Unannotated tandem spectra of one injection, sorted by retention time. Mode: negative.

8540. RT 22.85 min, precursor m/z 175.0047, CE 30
Peak m/z: 72.9917,75.0076,100.0079,101.0037,117.0353,118.9648,130.0181,130.9427,145.0285,146.0258,146.9594
Height: 15,8,25,40,3,9,3,9,16,37,100

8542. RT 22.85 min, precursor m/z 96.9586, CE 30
Peak m/z: 78.9574,79.9557,96.9584
Height: 42,5,100

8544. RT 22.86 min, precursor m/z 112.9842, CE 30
Peak m/z: 68.9942,71.8835,112.9848
Height: 100,3,4

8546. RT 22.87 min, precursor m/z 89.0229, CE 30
Peak m/z: 56.0856,59.0125,60.9915,89.0232
Height: 5,8,10,100

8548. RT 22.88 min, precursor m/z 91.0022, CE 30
Peak m/z: 69.5691
Height: 100

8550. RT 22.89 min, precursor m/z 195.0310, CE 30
Peak m/z: 89.0034,116.9993,130.9914,158.8449,160.8403
Height: 4,2,4,3,100

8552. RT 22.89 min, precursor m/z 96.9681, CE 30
Peak m/z: 78.9574,79.9558
Height: 100,8

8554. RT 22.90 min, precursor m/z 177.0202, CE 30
Peak m/z: 72.9916,78.9573,92.9947,100.0076,101.0035,131.0152,132.0338,133.0308,134.0261,141.8670,146.0256,158.9247,174.0090,175.0037
Height: 2,12,3,10,100,6,3,14,4,6,34,3,3,17

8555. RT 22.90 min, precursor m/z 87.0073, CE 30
Peak m/z: 58.1092,63.5958,84.3186,87.0073
Height: 20,18,18,100

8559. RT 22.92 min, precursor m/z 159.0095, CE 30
Peak m/z: 63.9547,81.9563,92.0618,100.0079,101.0036,102.9878,114.9874,127.9493,130.9828,141.8673,159.0102
Height: 1,1,1,5,19,1,1,1,6,1,100

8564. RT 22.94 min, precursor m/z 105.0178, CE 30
Peak m/z: 59.0126,72.0880,72.9916,75.0076,105.0179
Height: 15,6,62,13,100

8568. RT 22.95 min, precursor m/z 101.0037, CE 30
Peak m/z: 55.8782,57.1282,59.2354,72.2037,97.7969,101.0036
Height: 7,7,6,9,7,100

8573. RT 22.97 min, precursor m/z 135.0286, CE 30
Peak m/z: 75.0074,82.0958,135.0280
Height: 73,69,100

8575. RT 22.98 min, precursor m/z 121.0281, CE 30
Peak m/z: 50.1733,54.7440,58.1500,71.7052,121.0281
Height: 4,4,4,8,100

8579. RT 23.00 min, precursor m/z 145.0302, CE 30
Peak m/z: 55.9174,70.9533,87.0244,100.0078,101.0036,107.0150,145.0298
Height: 5,14,23,7,16,5,100

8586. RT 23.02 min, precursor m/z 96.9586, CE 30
Peak m/z: 78.9574,79.9554,96.9584
Height: 41,3,100

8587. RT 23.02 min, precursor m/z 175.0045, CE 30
Peak m/z: 72.9916,75.0075,87.0244,100.0079,101.0037,117.0353,118.9649,130.9430,145.0286,146.0260,146.9594
Height: 13,7,2,24,32,3,8,8,17,34,100

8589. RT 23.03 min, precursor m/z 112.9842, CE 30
Peak m/z: 68.9943,71.8835,112.9838
Height: 100,2,7

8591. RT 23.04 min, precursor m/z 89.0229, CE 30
Peak m/z: 59.0125,60.9920,72.9922,89.0231
Height: 9,16,12,100

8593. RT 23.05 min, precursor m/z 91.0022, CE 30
Peak m/z: 54.6033,57.4226,63.2518,72.5359,72.9916
Height: 58,58,53,86,100

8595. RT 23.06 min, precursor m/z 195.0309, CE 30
Peak m/z: 61.0087,89.0035,130.9909,158.8449,160.8402
Height: 3,4,3,3,100

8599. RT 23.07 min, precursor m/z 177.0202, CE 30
Peak m/z: 78.9573,100.0076,101.0035,113.0008,131.0149,132.0338,133.0307,134.0261,141.8675,146.0257,158.9247,174.0090,175.0038,177.0209
Height: 12,13,100,4,7,2,17,3,8,32,4,3,19,8

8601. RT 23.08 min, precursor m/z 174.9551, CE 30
Peak m/z: 72.9917,75.0074,87.0244,100.0078,101.0036,117.0353,118.9649,131.0151,132.0338,145.0285,146.0260,146.9593
Height: 17,6,2,19,43,4,7,9,3,18,29,100

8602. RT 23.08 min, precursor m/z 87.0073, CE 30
Peak m/z: 70.8938,87.0075
Height: 31,100

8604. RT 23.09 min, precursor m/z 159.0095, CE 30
Peak m/z: 71.9738,72.9916,97.0653,97.9981,100.0077,101.0037,102.9868,114.9874,130.9823,159.0102
Height: 1,1,1,1,5,17,1,2,5,100

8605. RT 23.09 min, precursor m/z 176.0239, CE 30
Peak m/z: 72.9917,75.0074,78.9574,100.0079,101.0037,113.0008,117.0353,118.9647,130.0181,131.0153,132.0338,133.0293,145.0289,146.0260,146.9595,158.9247,174.0090
Height: 7,5,11,28,100,2,4,3,2,7,4,10,9,70,39,3,5

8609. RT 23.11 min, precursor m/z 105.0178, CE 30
Peak m/z: 59.0125,72.9916,75.0074,95.9797,105.0179
Height: 17,61,12,3,100

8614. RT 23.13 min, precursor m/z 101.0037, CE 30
Peak m/z: 72.2031,75.0549,82.6439,101.0036
Height: 10,7,6,100

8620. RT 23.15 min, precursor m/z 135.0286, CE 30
Peak m/z: 75.0074,81.9626,94.0913
Height: 92,81,100

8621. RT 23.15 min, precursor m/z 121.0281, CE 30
Peak m/z: 72.9662,115.6322,121.0281
Height: 5,4,100

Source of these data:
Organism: Homo sapiens
Instrument: Agilent 6545 QTOF
Preparation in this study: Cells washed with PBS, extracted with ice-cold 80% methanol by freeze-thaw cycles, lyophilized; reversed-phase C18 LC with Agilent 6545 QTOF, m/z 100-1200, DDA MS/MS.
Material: breast cancer cells
Strain: MDA-MB-231
Genotype: KDM2B knockdown (shKDM2B)
Extract: 80% methanol
This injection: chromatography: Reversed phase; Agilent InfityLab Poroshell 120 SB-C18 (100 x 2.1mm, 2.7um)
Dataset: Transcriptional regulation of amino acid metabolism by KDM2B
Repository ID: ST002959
